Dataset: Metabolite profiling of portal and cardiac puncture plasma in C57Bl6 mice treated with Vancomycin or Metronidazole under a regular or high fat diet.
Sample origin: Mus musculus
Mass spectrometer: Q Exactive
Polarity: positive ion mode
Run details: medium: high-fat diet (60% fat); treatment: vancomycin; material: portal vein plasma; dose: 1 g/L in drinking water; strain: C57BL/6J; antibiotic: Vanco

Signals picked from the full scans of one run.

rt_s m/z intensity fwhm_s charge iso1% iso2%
21 101.107 1.8e5 2 - - -
21 114.066 1.6e5 4 - - -
21 134.117 1.6e5 2 - - -
21 244.273 1.5e5 2 - - -
21 185.200 1.5e5 2 - - -
22 284.205 5.9e5 3 - - -
22 163.132 1.3e6 8 1 10 -
22 240.179 1.1e6 8 1 12 -
22 86.096 5.5e5 2 1 8 -
22 135.101 5.2e5 13 - - -
22 184.985 4.9e5 67 - - -
23 100.075 2.6e5 7 - - -
23 75.099 6.0e5 3 - - -
24 196.153 6.3e5 20 - - -
25 144.981 6.7e5 5 1 7 62
26 296.043 5.6e5 12 - - -
28 100.075 2.6e5 2 - - -
29 163.132 1.1e6 2 - - -
31 79.021 1.4e6 2 - - -
32 114.091 2.6e5 5 - - -
33 74.096 2.6e6 3 - - -
33 171.148 6.4e5 6 - - -
34 163.132 1.0e6 4 - - -
34 83.060 1.8e5 12 - - -
34 100.075 2.6e5 2 - - -
34 79.021 1.4e6 3 - - -
35 163.132 1.0e6 4 - - -
36 74.096 2.1e6 4 - - -
36 79.021 1.2e6 1 - - -
37 74.096 1.8e6 1 - - -
38 171.148 5.9e5 3 - - -
38 114.091 2.5e5 5 - - -
39 74.096 1.8e6 3 - - -
39 130.060 3.7e5 14 - - -
39 100.075 2.6e5 5 - - -
39 83.060 2.0e5 19 - - -
40 171.148 6.2e5 2 - - -
40 74.096 1.6e6 1 - - -
40 163.132 1.0e6 5 - - -
41 74.096 1.5e6 8 - - -
